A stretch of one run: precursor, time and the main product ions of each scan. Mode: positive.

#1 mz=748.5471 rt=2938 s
184.0197 100 | 496.3754 3 | 564.5654 4 | 565.6398 4 | 688.5704 22 |
689.5791 14 | 730.6215 43

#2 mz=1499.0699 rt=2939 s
733.6938 40 | 734.7705 26 | 746.6830 16 | 750.7750 19 | 751.8032 24 |
765.7295 22 | 766.7174 82 | 767.7545 100 | 792.7306 14 | 806.7256 16 |
955.4772 16 | 1004.7034 30 | 1440.3866 14 | 1467.3088 14

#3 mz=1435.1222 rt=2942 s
703.6245 62 | 717.6644 4 | 729.6473 5 | 732.6173 80 | 733.3693 4 |
746.6600 10 | 915.7258 100

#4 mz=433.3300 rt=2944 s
99.1068 14 | 127.0643 53 | 141.0999 58 | 148.9614 25 | 211.0882 4 |
275.0700 100 | 289.1407 88 | 293.1613 27 | 307.1495 28 | 318.9832 5 |
320.9232 47 | 322.8828 38 | 415.3790 10 | 416.3249 6

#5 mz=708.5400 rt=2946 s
124.9992 3 | 184.0723 100 | 185.0760 23 | 186.0767 11

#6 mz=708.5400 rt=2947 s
184.0087 100 | 185.0218 34 | 185.9974 14

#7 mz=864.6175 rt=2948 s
184.0312 6 | 650.5298 11 | 653.2781 6 | 679.6034 100 | 723.8599 7 |
777.6959 7 | 782.7052 6 | 801.2670 10 | 804.6165 24 | 805.7068 28 |
806.7284 23 | 807.6073 9 | 808.5865 9 | 846.6176 51

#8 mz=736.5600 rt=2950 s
124.9991 3 | 184.0723 100 | 185.0759 39 | 186.0766 41 | 187.0800 9

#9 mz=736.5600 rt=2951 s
184.0454 100 | 185.0323 45 | 186.0406 50 | 187.0542 12 | 188.1131 3

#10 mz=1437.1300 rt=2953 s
704.7162 6 | 705.6836 63 | 719.6776 6 | 732.6123 100 | 733.6237 6 |
734.6239 3 | 746.7267 8 | 915.6567 96 | 916.6594 8 | 917.7715 3

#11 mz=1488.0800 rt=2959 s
572.6387 4 | 705.7277 12 | 706.6531 70 | 720.6743 9 | 732.6566 7 |
754.6552 16 | 755.6493 27 | 756.6475 22 | 782.6765 100 | 783.6783 14 |
796.6716 14 | 965.7383 19 | 966.7457 14 | 1429.1757 5

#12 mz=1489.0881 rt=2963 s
706.6086 23 | 707.6616 25 | 708.6021 13 | 732.6345 90 | 746.7537 15 |
757.7691 6 | 758.6735 100 | 772.6589 12 | 782.6882 23 | 783.6796 38 |
784.6772 24 | 941.7596 6 | 966.7896 6 | 1431.2671 8

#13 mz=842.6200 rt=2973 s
184.0406 6 | 655.7542 11 | 656.6256 12 | 657.6213 86 | 658.8204 3 |
782.7036 6 | 783.6636 18 | 784.6399 100 | 824.6400 17

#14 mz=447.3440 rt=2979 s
85.0804 16 | 99.0828 13 | 141.0739 66 | 148.9338 6 | 289.1164 100 |
307.1802 32 | 431.1055 4

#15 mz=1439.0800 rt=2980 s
705.6038 9 | 706.6027 85 | 707.6051 81 | 720.5961 13 | 721.6853 13 |
732.6028 87 | 733.5879 100 | 734.6410 11 | 746.6080 13 | 747.6091 16 |
915.6897 11 | 916.6985 19 | 917.7817 10 | 1380.2051 10

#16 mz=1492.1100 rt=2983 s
708.7183 7 | 732.6290 65 | 733.6461 89 | 734.6409 53 | 746.6581 8 |
747.6693 12 | 758.6260 52 | 759.6382 100 | 760.6539 65 | 773.7144 14 |
774.6993 14 | 784.7314 7 | 785.7340 6 | 1433.2107 12

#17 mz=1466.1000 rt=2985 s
732.6482 68 | 733.6200 100 | 734.5950 58 | 746.6505 10 | 747.6428 13 |
748.6515 10 | 915.7745 4 | 916.7288 6 | 917.7499 5 | 1407.1836 5

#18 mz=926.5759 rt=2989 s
514.6113 27 | 532.6142 53 | 605.7313 19 | 606.8367 20 | 674.5742 19 |
732.7382 66 | 741.7305 23 | 782.8480 23 | 849.9641 41 | 851.6362 34 |
866.2791 43 | 867.6991 19 | 890.0892 32 | 908.9175 100

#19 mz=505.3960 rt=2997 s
281.1981 8 | 283.0665 20 | 417.0907 14 | 424.3268 7 | 431.2667 8 |
445.4207 8 | 447.3303 8 | 459.4351 7 | 460.3849 50 | 463.5313 10 |
487.4450 100 | 488.4065 36 | 489.2358 7 | 497.0620 20

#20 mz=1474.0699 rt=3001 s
599.6094 11 | 716.7003 14 | 732.7662 18 | 734.7056 12 | 742.7341 100 |
746.9259 13 | 754.6889 24 | 768.8181 20 | 1203.8392 11 | 1217.0752 13 |
1415.3234 19 | 1416.4236 16 | 1417.9354 11 | 1444.9410 36

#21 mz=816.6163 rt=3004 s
184.0012 28 | 629.6569 4 | 630.6335 9 | 631.6062 71 | 675.5702 100 |
756.7264 6 | 757.5964 5 | 758.7150 50 | 797.7003 6 | 798.6653 19

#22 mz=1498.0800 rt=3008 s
732.6638 97 | 734.6854 32 | 746.6727 18 | 748.7772 11 | 749.7264 18 |
750.5325 13 | 766.6604 100 | 780.6256 14 | 852.8558 11 | 949.8059 11 |
1131.4233 12 | 1132.2920 16 | 1228.1733 12 | 1439.2179 13

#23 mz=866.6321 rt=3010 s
184.0458 12 | 527.4821 6 | 563.5370 6 | 681.6825 100 | 714.3464 6 |
750.7043 5 | 754.5623 12 | 781.7704 10 | 785.0486 7 | 806.7246 18 |
807.5570 17 | 808.7616 51 | 848.7184 35 | 849.9935 6

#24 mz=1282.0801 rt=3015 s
550.8524 32 | 601.0634 45 | 741.8587 33 | 773.2109 17 | 782.5846 25 |
783.7770 41 | 804.6274 18 | 915.7333 18 | 917.7882 19 | 943.5610 17 |
944.8126 29 | 1077.9977 34 | 1263.3165 23 | 1265.0778 100

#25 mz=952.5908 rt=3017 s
354.0250 40 | 478.3961 24 | 563.6225 22 | 647.5353 33 | 668.6731 30 |
683.6288 23 | 696.3269 23 | 702.5201 44 | 722.6426 23 | 734.6774 68 |
758.7729 43 | 806.7313 28 | 893.7275 23 | 934.7159 100

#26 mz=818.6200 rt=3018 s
183.9852 26 | 280.9959 18 | 371.1125 12 | 429.0768 17 | 445.1496 11 |
503.1393 33 | 633.6411 100 | 676.7734 15 | 677.6892 57 | 741.1276 21 |
747.6843 13 | 759.5883 29 | 760.6707 90 | 800.6792 42

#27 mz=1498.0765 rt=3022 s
718.7916 64 | 732.7152 22 | 734.6840 20 | 742.6943 100 | 758.7875 40 |
766.8321 18 | 768.6268 55 | 780.6908 37 | 782.5891 46 | 783.6916 78 |
796.9382 19 | 965.8846 22 | 966.8108 55 | 1230.1996 26

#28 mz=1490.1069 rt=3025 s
732.6713 100 | 746.6713 13 | 758.6477 98 | 772.6683 14 | 915.7120 5 |
941.7480 6 | 1431.2510 7

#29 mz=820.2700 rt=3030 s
183.9984 80 | 281.0282 39 | 371.1071 27 | 429.2101 42 | 430.1807 29 |
431.1155 54 | 503.0059 50 | 504.1813 48 | 505.2080 94 | 742.7542 32 |
743.4031 68 | 757.2598 57 | 761.5891 100 | 802.7253 50

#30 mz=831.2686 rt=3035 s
146.9811 73 | 184.0723 53 | 339.2883 7 | 489.2341 3 | 625.5153 16 |
626.5204 8 | 647.4971 100 | 648.5015 43 | 771.4897 14 | 772.4949 6

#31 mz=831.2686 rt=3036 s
647.6111 16 | 648.5920 8 | 771.5782 100 | 772.5912 43

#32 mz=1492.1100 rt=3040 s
732.6440 57 | 733.6410 89 | 734.6600 61 | 746.7252 9 | 747.6707 13 |
748.6659 7 | 758.6499 65 | 759.6613 100 | 760.6772 51 | 772.6909 10 |
773.6816 14 | 774.6825 8 | 942.8441 5 | 1433.2297 12

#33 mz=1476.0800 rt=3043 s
718.0515 38 | 718.7870 57 | 719.5593 7 | 732.7063 37 | 744.9372 8 |
758.7494 100 | 759.7290 35 | 760.6733 21 | 771.0724 8 | 843.8560 9 |
883.7920 7 | 941.8109 52 | 942.8496 48 | 1417.2290 14

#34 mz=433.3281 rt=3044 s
99.0485 19 | 127.0714 63 | 141.0837 71 | 149.0149 17 | 275.0974 100 |
289.0867 97 | 293.1011 30 | 307.1601 28 | 318.9176 5 | 320.9165 40 |
322.8642 36 | 370.2693 5 | 415.4420 13 | 416.3319 6

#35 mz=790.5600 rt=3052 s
183.9816 52 | 550.3662 7 | 605.6038 92 | 606.2715 4 | 648.6145 9 |
649.5829 100 | 650.3064 3 | 732.6124 9 | 746.5536 8 | 747.5577 5 |
772.6584 6

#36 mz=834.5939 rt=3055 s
184.0501 100 | 207.9375 3 | 355.1440 3 | 627.7067 4 | 649.5984 44 |
650.5430 3 | 747.5719 14 | 774.7228 8 | 775.6992 5 | 815.8019 3 |
816.7095 12

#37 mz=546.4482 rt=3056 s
447.3291 100 | 465.3802 4 | 483.3311 7 | 486.4082 4 | 487.3886 4 |
488.4913 4 | 500.7161 6 | 501.4979 12 | 510.5475 6 | 511.4520 7 |
527.8446 9 | 528.6287 44 | 529.4501 46 | 530.1940 10

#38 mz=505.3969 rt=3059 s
283.1389 32 | 364.3177 23 | 411.5006 20 | 417.3257 16 | 429.3573 19 |
432.3628 17 | 445.4449 33 | 446.2476 20 | 459.7409 23 | 460.4430 58 |
486.9384 22 | 487.5502 100 | 489.2947 24 | 497.1492 17

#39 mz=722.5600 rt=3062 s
124.9993 6 | 184.0724 100 | 185.0761 25 | 186.0768 11

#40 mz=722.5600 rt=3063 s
184.0313 100 | 184.9724 33 | 185.9955 13 | 359.3506 4 | 362.2726 14 |
364.2849 11 | 598.5631 40 | 704.6478 6

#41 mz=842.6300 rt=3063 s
104.1067 3 | 184.0723 100 | 305.9792 12 | 657.5710 11

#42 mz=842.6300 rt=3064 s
184.0645 8 | 655.7188 8 | 656.7861 21 | 657.6971 100 | 701.7457 9 |
782.7854 4 | 783.6190 11 | 784.6927 50 | 824.6997 9

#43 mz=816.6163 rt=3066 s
184.0264 10 | 630.8125 3 | 631.6671 48 | 675.6257 37 | 758.6835 100 |
798.7831 10

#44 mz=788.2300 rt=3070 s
184.0056 62 | 184.9841 19 | 186.0315 15 | 355.0849 8 | 371.1516 6 |
603.5952 22 | 646.5483 5 | 647.5959 100 | 665.6351 9 | 728.5525 5 |
744.5492 6 | 745.5494 91 | 769.6508 5 | 770.6393 9

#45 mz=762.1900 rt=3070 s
184.0723 100 | 185.0760 31 | 186.0767 23

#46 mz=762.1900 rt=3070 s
183.9998 100 | 185.0080 37 | 186.0192 27 | 187.0196 3 | 355.0766 4 |
357.1544 4 | 371.1755 4 | 373.1609 4 | 621.5632 22 | 719.5367 22

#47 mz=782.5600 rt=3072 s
184.0631 100 | 598.5874 6 | 599.5571 3 | 721.5767 4 | 722.5806 42 |
723.5968 15

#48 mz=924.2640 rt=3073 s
281.0629 9 | 341.1055 8 | 355.0905 33 | 371.2482 7 | 429.0326 31 |
445.1855 9 | 503.1921 8 | 519.0409 5 | 651.2081 6 | 759.6342 6 |
888.6112 13 | 889.3789 100 | 896.2290 6 | 907.4314 7

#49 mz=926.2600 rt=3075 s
355.1454 22 | 356.1317 10 | 371.1136 17 | 429.1638 43 | 430.1224 13 |
446.1621 12 | 520.1604 11 | 651.6718 14 | 683.7002 11 | 780.7273 12 |
866.6483 11 | 889.5309 8 | 890.6400 42 | 891.3304 100

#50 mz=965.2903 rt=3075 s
403.2332 49 | 447.3130 61 | 533.3372 36 | 617.2780 35 | 683.7609 62 |
705.8108 56 | 707.9458 41 | 742.1693 38 | 757.1005 43 | 782.5231 81 |
892.8065 60 | 929.9493 59 | 946.8461 48 | 947.9441 100

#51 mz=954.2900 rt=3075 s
281.1342 16 | 341.1362 19 | 355.0809 59 | 356.1511 31 | 357.1911 44 |
371.0970 20 | 429.1906 100 | 430.1613 46 | 431.1906 58 | 445.2788 30 |
504.2627 18 | 519.1300 29 | 630.7859 17 | 891.3795 51

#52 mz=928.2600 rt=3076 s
357.1508 14 | 358.0974 13 | 430.1514 21 | 445.1973 15 | 505.2592 10 |
555.3818 13 | 568.5677 9 | 586.7793 11 | 604.7130 15 | 875.3569 13 |
893.1552 100 | 896.8704 9 | 899.2728 10 | 910.6591 24

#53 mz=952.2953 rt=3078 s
221.0704 4 | 250.9427 4 | 267.1710 8 | 281.1599 12 | 325.0272 4 |
341.1224 30 | 355.1552 82 | 371.1746 39 | 429.1140 100 | 430.7225 4 |
445.2388 32 | 503.2041 16 | 519.3270 6 | 889.1931 61

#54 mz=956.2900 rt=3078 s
280.9946 31 | 356.1266 39 | 357.0352 83 | 359.0876 21 | 373.1199 19 |
429.0798 100 | 430.1771 90 | 431.1300 80 | 432.1728 19 | 433.1400 67 |
448.1662 50 | 612.6265 18 | 893.1837 86 | 938.1957 33

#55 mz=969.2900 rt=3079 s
386.1721 73 | 387.3444 31 | 521.0216 57 | 759.9480 19 | 783.6761 54 |
822.8488 54 | 831.8582 94 | 845.0542 81 | 912.8555 45 | 951.9382 100

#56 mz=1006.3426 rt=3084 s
407.3105 36 | 502.7787 40 | 643.6316 40 | 648.7092 34 | 678.4073 42 |
710.5264 37 | 780.0024 41 | 845.8209 48 | 945.8712 89 | 946.7869 48 |
948.0273 87 | 970.8676 65 | 987.6829 43 | 988.9534 100

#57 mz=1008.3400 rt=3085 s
255.1865 34 | 341.2320 44 | 385.2954 69 | 429.2673 29 | 505.5952 21 |
806.5588 39 | 928.0052 29 | 934.6810 22 | 946.9708 26 | 964.1516 22 |
964.9893 20 | 989.8918 64 | 991.0814 100 | 999.7239 53

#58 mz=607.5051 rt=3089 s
149.0392 3 | 221.0549 3 | 261.3243 6 | 265.2402 4 | 267.2668 7 |
277.2330 5 | 279.2064 100 | 291.2618 3 | 309.2449 6 | 495.3218 5 |
551.3670 59 | 571.5488 4 | 589.4694 24 | 590.5666 3

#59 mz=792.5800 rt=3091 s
184.0023 100 | 184.9696 19 | 185.9614 4 | 264.2305 4 | 550.3854 4 |
551.3942 10 | 552.4005 4 | 612.6532 7 | 651.5911 46

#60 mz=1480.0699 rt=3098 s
720.5874 50 | 721.5529 77 | 722.6049 33 | 734.7789 16 | 735.7416 14 |
746.7999 7 | 748.7202 14 | 758.6389 54 | 759.6284 100 | 760.6636 60 |
773.6935 13 | 774.7554 18 | 1173.0162 7 | 1421.2817 13

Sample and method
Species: Mus musculus
Acquired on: LTQ Orbitrap Velos
Material: lung
Time: 1 days
Method: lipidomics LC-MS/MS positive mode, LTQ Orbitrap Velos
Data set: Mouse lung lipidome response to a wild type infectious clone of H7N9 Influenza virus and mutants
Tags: omics, lipidomics, H7N9
